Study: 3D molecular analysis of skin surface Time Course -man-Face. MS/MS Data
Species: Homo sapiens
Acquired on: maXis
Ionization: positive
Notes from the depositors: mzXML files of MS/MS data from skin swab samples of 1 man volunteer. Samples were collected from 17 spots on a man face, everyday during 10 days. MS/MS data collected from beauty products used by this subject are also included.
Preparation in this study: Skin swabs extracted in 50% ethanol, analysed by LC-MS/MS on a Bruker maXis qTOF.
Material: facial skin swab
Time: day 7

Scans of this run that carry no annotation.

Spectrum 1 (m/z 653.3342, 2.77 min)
data <- data.frame(mz = c(116.069, 197.126, 224.072, 250.874, 314.127, 420.103, 427.227, 492.191, 494.100, 527.696, 570.992, 580.587, 607.503, 611.301, 617.300, 644.382, 651.145, 653.339),
  intensity = c(0.13, 0.11, 0.09, 0.09, 0.09, 0.09, 0.08, 0.15, 0.08, 0.11, 0.11, 0.24, 0.12, 0.10, 0.10, 0.09, 0.11, 1.00))

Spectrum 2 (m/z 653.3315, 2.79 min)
data <- data.frame(mz = c(145.057, 171.066, 185.087, 187.066, 237.155, 331.682, 372.130, 374.218, 517.147, 538.953, 551.907, 597.507, 618.937, 619.472, 636.268, 637.906, 651.520, 653.336),
  intensity = c(0.08, 0.07, 0.07, 0.08, 0.07, 0.07, 0.09, 0.09, 0.07, 0.09, 0.08, 0.09, 0.11, 0.09, 0.08, 0.08, 0.09, 1.00))

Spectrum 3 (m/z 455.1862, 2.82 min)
data <- data.frame(mz = c(133.084, 157.812, 180.860, 239.007, 239.089, 239.148, 240.091, 241.071, 241.083, 255.116, 268.117, 274.177, 337.145, 376.223, 387.176, 410.191, 447.727, 453.223),
  intensity = c(0.08, 0.05, 0.05, 0.05, 1.00, 0.05, 0.12, 0.08, 0.08, 0.04, 0.05, 0.04, 0.06, 0.05, 0.05, 0.06, 0.06, 0.05))

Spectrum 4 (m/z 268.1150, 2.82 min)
data <- data.frame(mz = c(103.060, 111.053, 154.948, 155.181, 161.171, 167.076, 177.167, 181.066, 191.177, 195.027, 209.083, 211.215, 226.932, 231.131, 247.105, 249.114, 251.241, 268.115),
  intensity = c(0.14, 0.16, 0.15, 0.16, 0.15, 0.19, 0.20, 0.24, 0.15, 0.14, 0.15, 0.18, 0.28, 0.14, 0.16, 0.15, 0.22, 1.00))

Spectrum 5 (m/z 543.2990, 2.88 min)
data <- data.frame(mz = c(75.978, 133.089, 221.141, 239.111, 243.128, 307.116, 367.102, 393.215, 413.694, 470.905, 499.277, 507.508, 510.007, 529.037, 530.755, 537.803, 540.252, 543.298),
  intensity = c(0.12, 0.19, 0.11, 0.10, 0.15, 0.10, 0.12, 0.14, 0.10, 0.10, 0.10, 0.11, 0.12, 0.11, 0.12, 0.11, 0.12, 1.00))

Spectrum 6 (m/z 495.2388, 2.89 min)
data <- data.frame(mz = c(132.825, 151.040, 159.103, 201.094, 236.016, 239.088, 258.132, 259.118, 275.071, 331.178, 396.720, 410.958, 415.246, 443.264, 486.740, 491.220, 492.744, 495.239),
  intensity = c(0.31, 0.25, 0.24, 0.25, 0.26, 0.63, 0.24, 0.29, 0.26, 0.26, 0.27, 0.28, 0.37, 0.38, 0.25, 0.29, 0.38, 1.00))

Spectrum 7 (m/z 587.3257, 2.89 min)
data <- data.frame(mz = c(110.999, 133.092, 173.079, 177.114, 239.158, 245.135, 260.086, 265.163, 330.154, 369.180, 448.225, 450.469, 488.181, 530.494, 541.265, 585.304, 585.633, 587.331),
  intensity = c(0.21, 0.25, 0.23, 0.26, 0.28, 0.25, 0.23, 0.24, 0.22, 0.24, 0.30, 0.25, 0.30, 0.23, 0.21, 0.26, 0.28, 1.00))

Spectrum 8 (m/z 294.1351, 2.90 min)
data <- data.frame(mz = c(82.882, 108.997, 151.095, 153.122, 155.106, 180.090, 203.061, 213.184, 217.099, 234.094, 237.222, 238.214, 251.047, 274.118, 277.247, 291.032, 292.133, 294.137),
  intensity = c(0.10, 0.10, 0.12, 0.10, 0.14, 0.11, 0.10, 0.11, 0.11, 0.11, 0.11, 0.09, 0.12, 0.10, 0.09, 0.10, 0.08, 1.00))

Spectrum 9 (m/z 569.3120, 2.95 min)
data <- data.frame(mz = c(120.079, 204.066, 246.127, 353.177, 353.914, 416.756, 439.653, 461.968, 472.898, 511.951, 523.818, 525.623, 558.840, 564.945, 566.279, 567.295, 567.803, 569.313),
  intensity = c(0.05, 0.05, 0.04, 0.04, 0.04, 0.06, 0.06, 0.05, 0.04, 0.05, 0.04, 0.06, 0.05, 0.05, 0.25, 0.13, 0.08, 1.00))

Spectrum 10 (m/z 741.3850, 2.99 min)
data <- data.frame(mz = c(154.092, 294.020, 375.146, 393.227, 556.973, 583.967, 590.832, 611.812, 615.792, 637.504, 698.533, 723.064, 737.326, 738.348, 738.700, 739.598, 739.668, 741.388),
  intensity = c(0.08, 0.07, 0.07, 0.08, 0.10, 0.09, 0.07, 0.09, 0.09, 0.08, 0.08, 0.09, 0.09, 0.09, 0.10, 0.07, 0.07, 1.00))

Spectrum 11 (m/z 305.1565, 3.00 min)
data <- data.frame(mz = c(120.081, 141.048, 151.036, 163.990, 168.055, 186.090, 187.145, 208.104, 220.059, 233.138, 238.077, 239.088, 248.132, 253.180, 261.131, 265.140, 293.116, 303.094),
  intensity = c(0.65, 0.51, 0.44, 0.54, 0.58, 0.54, 0.45, 0.63, 0.54, 0.63, 0.74, 0.49, 0.46, 0.46, 0.46, 1.00, 0.49, 0.46))

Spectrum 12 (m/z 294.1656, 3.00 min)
data <- data.frame(mz = c(99.009, 99.043, 100.050, 129.052, 137.061, 148.964, 159.060, 165.136, 175.064, 183.086, 201.131, 204.103, 207.033, 217.087, 243.119, 255.236, 275.034, 292.173),
  intensity = c(0.63, 0.73, 1.00, 0.37, 0.44, 0.63, 0.71, 0.81, 0.69, 0.66, 0.61, 0.65, 0.71, 0.65, 0.81, 0.60, 0.66, 0.55))

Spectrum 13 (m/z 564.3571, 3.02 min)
data <- data.frame(mz = c(133.084, 177.119, 188.067, 228.780, 349.242, 409.108, 421.863, 457.713, 462.212, 471.743, 485.265, 485.480, 512.725, 544.047, 547.325, 559.404, 562.728, 564.358),
  intensity = c(0.14, 0.12, 0.13, 0.14, 0.13, 0.12, 0.14, 0.12, 0.15, 0.15, 0.16, 0.14, 0.13, 0.15, 0.85, 0.14, 0.14, 1.00))

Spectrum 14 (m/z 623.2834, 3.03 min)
data <- data.frame(mz = c(120.079, 221.141, 314.882, 449.249, 483.224, 487.025, 547.213, 553.241, 565.280, 566.294, 567.028, 599.567, 601.860, 616.672, 617.819, 620.537, 621.068, 623.285),
  intensity = c(0.21, 0.22, 0.20, 0.22, 0.22, 0.22, 0.23, 0.23, 0.39, 0.41, 0.20, 0.23, 0.26, 0.24, 0.20, 0.21, 0.22, 1.00))

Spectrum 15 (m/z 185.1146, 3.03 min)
data <- data.frame(mz = c(75.058, 97.962, 98.964, 126.897, 143.992, 145.100, 159.960, 163.115, 166.125, 173.171, 183.094, 185.114),
  intensity = c(0.08, 0.27, 0.20, 0.25, 0.28, 0.27, 0.08, 0.23, 0.16, 0.11, 0.27, 1.00))

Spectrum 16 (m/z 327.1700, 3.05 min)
data <- data.frame(mz = c(74.894, 114.052, 208.106, 227.848, 230.120, 247.080, 259.115, 261.135, 267.157, 268.280, 282.070, 285.288, 305.162, 311.116, 318.349, 321.196, 325.196, 325.261),
  intensity = c(0.43, 0.50, 0.59, 0.41, 1.00, 0.47, 0.42, 0.51, 0.44, 0.39, 0.42, 0.40, 0.50, 0.44, 0.54, 0.54, 0.46, 0.46))

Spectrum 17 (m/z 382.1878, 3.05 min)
data <- data.frame(mz = c(108.033, 188.091, 191.120, 199.101, 208.100, 241.070, 241.144, 249.138, 250.121, 275.187, 305.163, 365.195, 367.186, 371.190, 378.725, 379.690, 379.969, 382.188),
  intensity = c(0.07, 0.08, 0.08, 0.07, 0.10, 0.07, 0.09, 0.07, 0.08, 0.07, 0.07, 0.06, 0.09, 0.08, 0.10, 0.08, 0.07, 1.00))

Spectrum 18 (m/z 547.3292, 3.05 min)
data <- data.frame(mz = c(133.089, 319.159, 336.261, 433.756, 456.237, 509.275, 511.739, 522.816, 526.970, 537.905, 542.892, 544.261, 544.303, 544.753, 545.285, 545.609, 545.782, 547.332),
  intensity = c(0.27, 0.26, 0.26, 0.24, 0.28, 0.28, 0.31, 0.28, 0.24, 0.25, 0.36, 0.26, 0.25, 0.25, 1.00, 0.24, 0.91, 0.87))

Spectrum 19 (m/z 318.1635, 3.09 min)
data <- data.frame(mz = c(89.059, 98.004, 107.054, 117.931, 133.087, 153.027, 159.062, 166.092, 175.091, 191.114, 200.130, 207.959, 217.110, 219.126, 300.164, 315.673, 316.145, 318.164),
  intensity = c(0.03, 0.03, 0.03, 0.03, 0.06, 0.03, 0.05, 0.03, 0.03, 0.03, 0.03, 0.03, 0.03, 0.03, 0.03, 0.04, 0.06, 1.00))

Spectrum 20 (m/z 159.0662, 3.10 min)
data <- data.frame(mz = c(77.015, 98.999, 115.134, 116.978, 117.055, 118.080, 119.058, 125.000, 138.955, 141.091, 141.953, 149.064, 159.065),
  intensity = c(0.06, 0.17, 0.04, 0.11, 0.11, 0.15, 0.09, 0.14, 0.11, 0.10, 0.11, 0.10, 1.00))

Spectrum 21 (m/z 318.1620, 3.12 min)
data <- data.frame(mz = c(133.080, 139.114, 143.971, 144.071, 159.067, 166.089, 168.967, 177.124, 190.949, 191.960, 197.103, 233.914, 257.161, 265.140, 315.938, 316.154, 316.204, 318.161),
  intensity = c(0.08, 0.08, 0.06, 0.09, 0.12, 0.08, 0.09, 0.08, 0.06, 0.08, 0.10, 0.07, 0.09, 0.07, 0.07, 0.09, 0.06, 1.00))

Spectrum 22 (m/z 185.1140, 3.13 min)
data <- data.frame(mz = c(94.112, 99.065, 104.958, 123.079, 141.126, 141.934, 141.955, 153.095, 157.995, 163.114, 168.150, 172.219, 182.790, 183.097, 185.115),
  intensity = c(0.09, 0.14, 0.09, 0.15, 0.16, 0.11, 0.07, 0.11, 0.06, 0.15, 0.10, 0.12, 0.14, 0.07, 1.00))

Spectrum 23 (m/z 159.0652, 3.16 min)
data <- data.frame(mz = c(115.083, 116.974, 117.053, 137.910, 140.003, 141.957, 159.065),
  intensity = c(0.11, 0.07, 0.20, 0.05, 0.12, 0.07, 1.00))

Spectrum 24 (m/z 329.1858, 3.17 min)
data <- data.frame(mz = c(108.084, 133.087, 144.075, 151.097, 153.026, 166.093, 176.117, 188.097, 189.113, 190.787, 210.117, 218.111, 242.075, 301.155, 305.081, 309.210, 312.119, 327.198),
  intensity = c(0.99, 0.70, 0.76, 0.80, 0.54, 1.00, 0.62, 0.61, 0.63, 1.00, 0.75, 0.99, 0.59, 0.86, 0.59, 0.80, 0.68, 0.58))

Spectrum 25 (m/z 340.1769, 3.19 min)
data <- data.frame(mz = c(110.070, 111.043, 121.078, 130.128, 133.090, 134.085, 137.028, 146.988, 155.094, 161.019, 177.111, 181.101, 223.986, 249.077, 319.198, 338.165, 338.673, 340.177),
  intensity = c(0.06, 0.05, 0.05, 0.06, 0.06, 0.05, 0.06, 0.06, 0.06, 0.05, 0.05, 0.06, 0.06, 0.05, 0.05, 0.06, 0.06, 1.00))

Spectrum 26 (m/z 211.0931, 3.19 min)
data <- data.frame(mz = c(86.896, 109.097, 121.051, 133.103, 137.094, 137.964, 145.012, 147.049, 166.089, 173.129, 195.102, 209.083, 209.152, 211.090),
  intensity = c(0.32, 0.40, 0.34, 0.28, 0.30, 0.29, 0.30, 0.36, 0.33, 0.43, 0.40, 0.66, 0.31, 1.00))

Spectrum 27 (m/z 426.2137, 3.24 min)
data <- data.frame(mz = c(159.093, 216.115, 248.135, 263.148, 276.744, 280.138, 296.157, 361.136, 371.148, 376.084, 393.784, 407.712, 414.889, 415.728, 420.025, 422.182, 424.183, 426.216),
  intensity = c(0.03, 0.04, 0.04, 0.04, 0.03, 0.03, 0.03, 0.03, 0.03, 0.03, 0.04, 0.05, 0.03, 0.03, 0.04, 0.03, 0.04, 1.00))

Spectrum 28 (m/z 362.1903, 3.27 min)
data <- data.frame(mz = c(133.084, 153.080, 155.096, 166.092, 193.108, 199.132, 218.129, 227.169, 233.141, 263.138, 275.133, 276.214, 306.950, 307.201, 345.236, 351.708, 360.680, 362.191),
  intensity = c(0.16, 0.09, 0.09, 0.11, 0.09, 0.11, 0.12, 0.11, 0.11, 0.12, 0.09, 0.11, 0.11, 0.12, 0.08, 0.11, 0.16, 1.00))

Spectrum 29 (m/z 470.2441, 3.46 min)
data <- data.frame(mz = c(133.085, 199.123, 241.136, 263.149, 272.157, 307.172, 307.678, 311.205, 329.184, 375.694, 393.220, 424.216, 435.460, 442.876, 459.746, 461.006, 467.227, 470.238),
  intensity = c(0.12, 0.09, 0.13, 0.13, 0.09, 0.19, 0.17, 0.13, 0.14, 0.09, 0.10, 0.10, 0.10, 0.10, 0.09, 0.09, 0.15, 1.00))

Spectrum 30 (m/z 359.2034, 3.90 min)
data <- data.frame(mz = c(111.003, 141.053, 143.062, 176.957, 184.043, 185.084, 208.916, 232.088, 267.189, 288.920, 291.123, 301.155, 311.188, 321.203, 321.392, 339.194, 341.151, 359.205),
  intensity = c(0.18, 0.15, 0.15, 0.20, 0.20, 0.19, 0.14, 0.15, 0.15, 0.16, 0.17, 0.16, 0.15, 0.15, 0.15, 0.20, 0.15, 1.00))

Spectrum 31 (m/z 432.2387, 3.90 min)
data <- data.frame(mz = c(127.083, 155.107, 168.137, 199.109, 239.093, 240.103, 293.178, 293.213, 299.106, 303.095, 311.214, 312.231, 359.036, 395.135, 411.280, 430.032, 430.223, 432.235),
  intensity = c(0.23, 0.22, 0.23, 0.20, 0.20, 0.21, 0.18, 0.31, 0.22, 0.20, 0.43, 0.19, 0.20, 0.23, 0.19, 0.23, 0.21, 1.00))

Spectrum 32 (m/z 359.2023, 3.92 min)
data <- data.frame(mz = c(132.079, 183.097, 217.941, 226.956, 299.100, 304.907, 323.125, 324.221, 327.123, 327.228, 332.400, 335.032, 335.211, 340.218, 348.216, 357.192, 357.262, 359.207),
  intensity = c(0.12, 0.14, 0.10, 0.09, 0.09, 0.10, 0.10, 0.07, 0.07, 0.06, 0.06, 0.09, 0.04, 0.10, 0.09, 0.11, 0.10, 1.00))

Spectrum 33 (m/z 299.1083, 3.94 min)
data <- data.frame(mz = c(103.071, 115.066, 128.982, 133.086, 163.150, 167.102, 181.048, 222.229, 239.087, 239.234, 241.061, 256.275, 257.245, 261.292, 275.993, 279.030, 281.172, 299.112),
  intensity = c(0.10, 0.16, 0.10, 0.11, 0.11, 0.13, 0.13, 0.14, 0.13, 0.11, 0.11, 0.10, 0.25, 0.10, 0.11, 0.12, 0.13, 1.00))

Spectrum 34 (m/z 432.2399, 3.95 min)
data <- data.frame(mz = c(99.049, 121.920, 133.092, 173.124, 189.024, 193.117, 227.957, 240.104, 293.206, 305.116, 352.112, 361.212, 371.072, 383.251, 386.214, 430.220, 430.721, 432.242),
  intensity = c(0.21, 0.17, 0.17, 0.31, 0.19, 0.23, 0.21, 0.24, 0.24, 0.20, 0.18, 0.21, 0.17, 0.17, 0.18, 0.39, 0.34, 1.00))

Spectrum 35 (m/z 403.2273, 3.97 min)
data <- data.frame(mz = c(75.981, 103.056, 160.131, 202.086, 214.112, 217.128, 254.157, 273.183, 274.853, 317.157, 319.309, 323.942, 367.217, 377.227, 377.301, 387.200, 401.225, 403.228),
  intensity = c(0.30, 0.25, 0.26, 0.19, 0.23, 0.22, 0.23, 0.20, 0.22, 0.18, 0.25, 0.17, 0.24, 0.17, 0.19, 0.24, 0.27, 1.00))

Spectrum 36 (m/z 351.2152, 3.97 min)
data <- data.frame(mz = c(93.071, 101.976, 132.056, 147.107, 173.119, 211.175, 223.102, 241.073, 279.176, 283.151, 285.184, 293.137, 307.153, 333.166, 345.196, 349.238, 349.253, 351.216),
  intensity = c(0.29, 0.22, 0.23, 0.26, 0.25, 0.21, 0.29, 0.22, 0.22, 0.23, 0.28, 0.32, 0.28, 0.29, 0.24, 0.30, 0.30, 1.00))

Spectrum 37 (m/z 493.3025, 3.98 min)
data <- data.frame(mz = c(105.070, 120.081, 169.127, 216.241, 239.068, 250.099, 270.970, 279.163, 349.142, 351.246, 394.029, 425.891, 431.276, 458.740, 476.211, 490.325, 491.263, 493.296),
  intensity = c(0.19, 0.28, 0.25, 0.18, 0.19, 0.22, 0.22, 0.20, 0.20, 0.17, 0.29, 0.22, 0.19, 0.24, 0.18, 0.18, 0.28, 1.00))

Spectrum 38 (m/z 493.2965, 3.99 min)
data <- data.frame(mz = c(108.103, 166.993, 205.145, 209.112, 210.100, 213.126, 253.085, 274.177, 277.138, 288.159, 304.146, 336.235, 344.937, 365.190, 433.183, 490.774, 491.258, 493.302),
  intensity = c(0.39, 0.44, 0.36, 0.35, 0.41, 0.35, 0.28, 0.31, 0.33, 0.32, 0.28, 0.36, 0.38, 0.35, 0.27, 0.46, 0.44, 1.00))

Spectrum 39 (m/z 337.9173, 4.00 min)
data <- data.frame(mz = c(121.102, 213.123, 219.136, 224.123, 246.008, 275.788, 279.109, 291.150, 293.181, 299.103, 313.221, 319.167, 331.222, 335.149, 335.193, 335.222, 336.189, 336.228),
  intensity = c(0.79, 0.72, 0.39, 0.54, 0.34, 0.51, 0.55, 0.49, 0.55, 0.38, 0.49, 0.39, 0.46, 0.42, 1.00, 0.41, 0.43, 0.58))

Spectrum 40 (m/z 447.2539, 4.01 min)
data <- data.frame(mz = c(107.081, 151.043, 165.095, 181.112, 240.180, 257.145, 284.139, 285.160, 291.194, 292.187, 310.230, 430.978, 431.205, 431.234, 432.111, 440.488, 445.204, 447.250),
  intensity = c(0.12, 0.12, 0.21, 0.10, 0.14, 0.12, 0.12, 0.11, 0.11, 0.11, 0.11, 0.12, 0.11, 0.13, 0.12, 0.15, 0.13, 1.00))

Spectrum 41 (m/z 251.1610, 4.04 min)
data <- data.frame(mz = c(75.992, 141.946, 145.103, 166.993, 170.086, 183.172, 186.003, 189.165, 193.992, 194.069, 210.161, 229.114, 231.176, 233.077, 237.084, 249.146, 249.181, 251.160),
  intensity = c(0.05, 0.05, 0.06, 0.05, 0.04, 0.06, 0.08, 0.05, 0.08, 0.04, 0.05, 0.05, 0.07, 0.07, 0.06, 0.31, 0.07, 1.00))

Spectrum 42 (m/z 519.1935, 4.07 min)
data <- data.frame(mz = c(149.139, 205.125, 240.091, 279.053, 291.116, 303.155, 319.095, 383.176, 389.970, 390.206, 401.722, 403.304, 415.185, 433.950, 451.162, 498.463, 511.788, 519.195),
  intensity = c(0.08, 0.08, 0.10, 0.10, 0.08, 0.08, 0.08, 0.09, 0.10, 0.09, 0.08, 0.08, 0.09, 0.08, 0.09, 0.08, 0.09, 1.00))

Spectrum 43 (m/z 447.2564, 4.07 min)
data <- data.frame(mz = c(81.051, 187.001, 209.152, 229.087, 241.150, 252.162, 287.164, 307.327, 311.223, 337.101, 337.919, 343.143, 363.773, 410.042, 411.240, 435.108, 445.717, 447.253),
  intensity = c(0.08, 0.10, 0.08, 0.09, 0.07, 0.14, 0.13, 0.08, 0.10, 0.11, 0.09, 0.12, 0.08, 0.08, 0.09, 0.11, 0.11, 1.00))

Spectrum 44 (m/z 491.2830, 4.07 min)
data <- data.frame(mz = c(110.867, 113.087, 131.090, 141.089, 165.121, 171.098, 179.103, 213.106, 229.099, 251.167, 252.089, 389.215, 456.224, 465.242, 488.761, 489.208, 489.285, 491.284),
  intensity = c(0.16, 0.16, 0.17, 0.15, 0.16, 0.16, 0.21, 0.17, 0.16, 0.15, 0.17, 0.19, 0.16, 0.16, 0.27, 0.16, 0.16, 1.00))

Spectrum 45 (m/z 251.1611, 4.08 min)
data <- data.frame(mz = c(95.080, 109.986, 129.070, 130.949, 133.096, 169.120, 176.122, 189.163, 195.066, 214.972, 215.086, 215.828, 218.217, 232.737, 233.163, 249.108, 249.148, 251.161),
  intensity = c(0.05, 0.06, 0.05, 0.04, 0.02, 0.04, 0.04, 0.04, 0.04, 0.06, 0.05, 0.06, 0.06, 0.04, 0.05, 0.06, 0.25, 1.00))

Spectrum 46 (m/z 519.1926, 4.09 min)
data <- data.frame(mz = c(153.019, 239.087, 246.142, 249.297, 249.894, 255.167, 270.898, 303.099, 321.924, 337.924, 349.301, 410.074, 431.139, 480.463, 489.140, 512.784, 517.504, 519.195),
  intensity = c(0.09, 0.08, 0.07, 0.09, 0.09, 0.08, 0.11, 0.07, 0.07, 0.07, 0.07, 0.07, 0.11, 0.10, 0.09, 0.11, 0.11, 1.00))

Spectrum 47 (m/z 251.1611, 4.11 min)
data <- data.frame(mz = c(137.135, 138.959, 165.129, 169.127, 215.147, 233.123, 233.181, 234.956, 240.782, 249.102, 249.142, 251.161),
  intensity = c(0.10, 0.09, 0.11, 0.07, 0.13, 0.08, 0.12, 0.09, 0.08, 0.07, 0.42, 1.00))

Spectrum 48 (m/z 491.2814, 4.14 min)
data <- data.frame(mz = c(141.055, 147.822, 184.822, 219.177, 249.045, 257.135, 350.228, 356.705, 383.250, 391.193, 427.119, 430.900, 433.241, 434.261, 444.155, 489.243, 489.774, 491.280),
  intensity = c(0.05, 0.06, 0.04, 0.04, 0.04, 0.04, 0.04, 0.04, 0.05, 0.05, 0.05, 0.06, 0.06, 0.05, 0.04, 0.04, 0.05, 1.00))

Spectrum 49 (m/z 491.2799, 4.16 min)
data <- data.frame(mz = c(112.048, 126.071, 202.083, 204.137, 217.105, 285.140, 331.185, 361.173, 427.082, 433.223, 452.668, 453.753, 464.118, 467.830, 474.314, 489.254, 489.690, 491.283),
  intensity = c(0.07, 0.07, 0.08, 0.07, 0.05, 0.06, 0.06, 0.06, 0.07, 0.09, 0.09, 0.07, 0.06, 0.06, 0.06, 0.07, 0.07, 1.00))

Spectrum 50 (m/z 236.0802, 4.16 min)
data <- data.frame(mz = c(100.990, 105.921, 155.072, 155.129, 163.020, 165.019, 170.008, 187.088, 211.073, 214.089, 215.080, 219.215, 227.847, 229.070, 234.115, 236.081),
  intensity = c(0.23, 0.20, 0.49, 0.09, 0.19, 0.19, 0.18, 0.15, 0.24, 0.32, 0.27, 0.19, 0.11, 0.27, 0.18, 1.00))

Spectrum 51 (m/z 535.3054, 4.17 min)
data <- data.frame(mz = c(112.073, 113.065, 216.914, 285.090, 288.156, 301.162, 345.181, 361.187, 406.933, 425.168, 435.448, 486.125, 493.290, 516.242, 520.102, 532.328, 533.767, 535.309),
  intensity = c(0.09, 0.09, 0.09, 0.13, 0.10, 0.11, 0.13, 0.09, 0.09, 0.11, 0.09, 0.10, 0.12, 0.11, 0.10, 0.11, 0.14, 1.00))

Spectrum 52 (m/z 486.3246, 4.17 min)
data <- data.frame(mz = c(88.864, 139.114, 147.111, 209.077, 325.148, 330.193, 354.247, 367.239, 389.207, 390.256, 405.160, 421.229, 449.270, 451.314, 471.263, 475.576, 483.277, 486.325),
  intensity = c(0.28, 0.37, 0.29, 0.33, 0.29, 0.31, 0.33, 0.29, 0.32, 0.32, 0.32, 0.29, 0.32, 0.41, 0.29, 0.40, 0.38, 1.00))

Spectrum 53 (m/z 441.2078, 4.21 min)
data <- data.frame(mz = c(225.167, 233.205, 242.307, 247.202, 252.130, 287.100, 307.223, 325.875, 327.242, 328.179, 343.183, 370.229, 410.293, 433.184, 438.756, 439.203, 439.293, 441.207),
  intensity = c(0.29, 0.26, 0.20, 0.28, 0.25, 0.22, 0.20, 0.20, 0.22, 0.22, 0.26, 0.22, 0.31, 0.23, 0.24, 0.29, 0.30, 1.00))

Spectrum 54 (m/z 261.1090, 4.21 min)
data <- data.frame(mz = c(97.029, 103.026, 159.088, 198.184, 208.207, 230.191, 243.235, 245.135, 259.112, 259.166, 259.208, 261.108),
  intensity = c(0.38, 0.13, 0.31, 0.53, 0.25, 0.05, 0.30, 0.31, 0.37, 0.46, 0.20, 1.00))

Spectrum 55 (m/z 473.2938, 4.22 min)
data <- data.frame(mz = c(133.083, 135.048, 221.144, 235.155, 241.806, 251.069, 257.308, 263.141, 270.990, 295.086, 308.949, 309.186, 438.740, 452.304, 456.228, 470.283, 471.162, 471.237),
  intensity = c(0.15, 0.23, 0.17, 0.20, 0.23, 0.16, 0.27, 0.16, 0.15, 0.14, 0.16, 0.17, 0.22, 0.20, 0.15, 0.21, 1.00, 0.17))

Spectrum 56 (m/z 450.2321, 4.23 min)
data <- data.frame(mz = c(122.039, 127.077, 139.016, 155.070, 173.079, 236.081, 306.665, 330.830, 337.923, 399.790, 415.660, 433.205, 433.784, 434.211, 435.205, 447.298, 448.295, 450.234),
  intensity = c(0.06, 0.07, 0.07, 0.10, 0.08, 0.31, 0.06, 0.06, 0.07, 0.06, 0.08, 1.00, 0.06, 0.34, 0.09, 0.20, 0.13, 0.15))

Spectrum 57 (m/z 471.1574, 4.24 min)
data <- data.frame(mz = c(88.026, 135.048, 155.077, 199.157, 219.894, 230.040, 296.209, 302.161, 311.047, 353.839, 363.193, 372.284, 408.263, 459.183, 462.233, 468.277, 469.187, 471.161),
  intensity = c(0.10, 0.12, 0.12, 0.10, 0.10, 0.08, 0.10, 0.11, 0.09, 0.15, 0.11, 0.08, 0.12, 0.09, 0.07, 0.09, 0.09, 1.00))

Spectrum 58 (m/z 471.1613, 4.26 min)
data <- data.frame(mz = c(196.068, 249.077, 258.092, 261.106, 268.228, 268.965, 271.114, 298.092, 358.150, 358.233, 361.208, 388.132, 414.249, 464.195, 468.276, 469.135, 469.243, 471.160),
  intensity = c(0.12, 0.13, 0.19, 0.11, 0.11, 0.11, 0.12, 0.16, 0.11, 0.15, 0.12, 0.11, 0.12, 0.13, 0.10, 0.11, 0.11, 1.00))

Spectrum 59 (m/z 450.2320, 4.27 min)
data <- data.frame(mz = c(95.045, 111.043, 115.044, 155.071, 189.086, 217.107, 236.080, 337.923, 381.709, 389.211, 413.208, 430.280, 433.208, 434.206, 435.190, 447.257, 447.289, 450.226),
  intensity = c(0.09, 0.15, 0.10, 0.21, 0.09, 0.11, 0.12, 0.15, 0.10, 0.10, 0.09, 0.09, 1.00, 0.17, 0.10, 0.10, 0.11, 0.14))

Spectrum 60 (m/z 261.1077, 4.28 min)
data <- data.frame(mz = c(193.158, 199.179, 214.138, 218.941, 222.962, 259.207, 259.281, 261.108),
  intensity = c(0.21, 0.36, 0.19, 0.30, 0.31, 0.10, 0.18, 1.00))

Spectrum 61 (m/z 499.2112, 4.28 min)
data <- data.frame(mz = c(110.070, 121.099, 132.111, 145.105, 155.064, 228.169, 256.733, 259.124, 269.187, 314.169, 317.103, 377.142, 383.207, 456.530, 466.771, 497.262, 497.335, 499.214),
  intensity = c(0.16, 0.19, 0.20, 0.18, 0.14, 0.16, 0.30, 0.15, 0.18, 0.17, 0.17, 0.16, 0.16, 0.15, 0.15, 0.39, 0.17, 1.00))

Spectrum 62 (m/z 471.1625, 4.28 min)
data <- data.frame(mz = c(128.151, 140.050, 220.029, 229.126, 251.126, 314.924, 317.795, 373.267, 375.227, 385.173, 392.252, 407.077, 435.278, 453.197, 454.185, 468.286, 469.260, 471.162),
  intensity = c(0.22, 0.13, 0.18, 0.12, 0.21, 0.18, 0.09, 0.16, 0.17, 0.18, 0.14, 0.22, 0.11, 0.10, 0.03, 0.16, 0.21, 1.00))

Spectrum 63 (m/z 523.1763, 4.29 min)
data <- data.frame(mz = c(198.175, 227.115, 341.037, 370.703, 371.973, 391.208, 409.172, 416.211, 452.257, 455.186, 456.187, 457.163, 480.480, 498.484, 502.925, 507.338, 508.919, 520.302),
  intensity = c(0.30, 0.27, 0.29, 0.28, 0.39, 0.30, 0.25, 0.27, 0.30, 1.00, 0.33, 0.25, 0.24, 0.27, 0.27, 0.25, 0.31, 0.31))

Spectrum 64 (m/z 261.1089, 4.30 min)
data <- data.frame(mz = c(88.080, 91.050, 107.087, 126.024, 139.002, 150.086, 171.100, 206.990, 213.070, 241.078, 241.286, 259.204, 261.109),
  intensity = c(0.15, 0.11, 0.10, 0.09, 0.13, 0.13, 0.15, 0.06, 0.08, 0.03, 0.05, 0.08, 1.00))

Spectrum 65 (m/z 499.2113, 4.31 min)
data <- data.frame(mz = c(149.095, 155.062, 200.130, 238.115, 244.057, 271.120, 282.173, 300.671, 326.173, 372.176, 385.372, 408.234, 442.788, 474.244, 482.727, 496.252, 497.234, 499.215),
  intensity = c(0.14, 0.18, 0.13, 0.17, 0.18, 0.14, 0.14, 0.20, 0.20, 0.16, 0.15, 0.17, 0.14, 0.14, 0.12, 0.15, 0.31, 1.00))

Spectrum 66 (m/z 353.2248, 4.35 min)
data <- data.frame(mz = c(145.095, 163.041, 167.063, 177.920, 187.121, 214.922, 225.902, 226.069, 228.097, 242.084, 286.062, 308.906, 313.185, 334.169, 336.187, 351.138, 351.215, 353.227),
  intensity = c(0.10, 0.12, 0.12, 0.14, 0.14, 0.11, 0.14, 0.11, 0.12, 0.12, 0.12, 0.11, 0.13, 0.13, 0.13, 0.19, 0.31, 1.00))

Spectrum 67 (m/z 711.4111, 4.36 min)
data <- data.frame(mz = c(170.089, 193.111, 231.113, 243.160, 277.115, 298.109, 343.025, 382.199, 401.228, 483.237, 500.144, 603.335, 616.291, 663.324, 708.914, 709.407, 709.651, 711.414),
  intensity = c(0.23, 0.22, 0.24, 0.25, 0.21, 0.21, 0.25, 0.21, 0.21, 0.31, 0.25, 0.30, 0.25, 0.22, 0.28, 0.29, 0.23, 1.00))

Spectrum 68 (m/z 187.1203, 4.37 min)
data <- data.frame(mz = c(125.098, 125.977, 128.945, 139.016, 140.135, 141.089, 143.959, 143.997, 145.104, 159.105, 163.112, 177.122, 185.079, 187.121),
  intensity = c(0.07, 0.27, 0.15, 0.21, 0.19, 0.22, 0.17, 0.20, 0.48, 0.20, 0.26, 0.16, 0.19, 1.00))

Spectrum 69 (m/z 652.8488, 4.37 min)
data <- data.frame(mz = c(147.895, 227.130, 260.131, 280.164, 310.114, 311.328, 337.105, 337.922, 337.997, 338.927, 339.920, 341.924, 414.188, 415.160, 511.261, 645.949, 650.109, 651.347),
  intensity = c(0.14, 0.19, 0.15, 0.16, 0.15, 0.21, 0.15, 0.59, 0.16, 0.30, 1.00, 0.16, 0.15, 0.15, 0.16, 0.22, 0.27, 0.18))

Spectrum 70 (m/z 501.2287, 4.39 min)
data <- data.frame(mz = c(145.095, 146.097, 152.960, 279.166, 288.917, 296.102, 327.148, 337.914, 339.919, 364.042, 381.165, 384.670, 405.232, 418.228, 452.905, 499.218, 499.265, 501.230),
  intensity = c(0.06, 0.06, 0.08, 0.07, 0.09, 0.06, 0.06, 0.23, 0.11, 0.07, 0.06, 0.06, 0.06, 0.06, 0.08, 0.07, 0.09, 1.00))

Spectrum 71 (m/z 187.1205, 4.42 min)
data <- data.frame(mz = c(141.084, 145.048, 167.140, 168.936, 169.073, 170.117, 185.120, 187.118),
  intensity = c(0.17, 0.22, 0.16, 0.03, 0.20, 0.23, 0.25, 1.00))

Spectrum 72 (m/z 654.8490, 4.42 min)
data <- data.frame(mz = c(129.101, 134.993, 167.037, 170.008, 213.149, 253.950, 254.084, 321.121, 337.190, 337.247, 337.920, 338.921, 339.918, 340.912, 341.916, 355.946, 483.220, 505.168),
  intensity = c(0.08, 0.07, 0.09, 0.07, 0.07, 0.08, 0.07, 0.08, 0.11, 0.09, 1.00, 0.32, 0.43, 0.08, 0.09, 0.09, 0.07, 0.07))

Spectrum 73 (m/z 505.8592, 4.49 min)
data <- data.frame(mz = c(153.108, 187.028, 193.122, 206.942, 283.007, 290.906, 314.929, 315.938, 316.933, 326.181, 332.908, 339.917, 424.167, 445.229, 465.843, 503.283, 503.866, 504.238),
  intensity = c(0.30, 0.36, 0.27, 0.36, 0.27, 0.27, 1.00, 0.27, 0.31, 0.41, 0.31, 0.39, 0.40, 0.35, 0.29, 0.28, 0.83, 0.27))

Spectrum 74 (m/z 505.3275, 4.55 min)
data <- data.frame(mz = c(135.076, 142.936, 147.058, 148.971, 192.128, 210.926, 212.960, 226.174, 251.126, 268.182, 367.285, 383.017, 399.114, 472.344, 502.231, 503.197, 503.283, 505.331),
  intensity = c(0.14, 0.14, 0.11, 0.12, 0.11, 0.13, 0.18, 0.14, 0.12, 0.18, 0.14, 0.11, 0.15, 0.13, 0.13, 0.11, 0.14, 1.00))
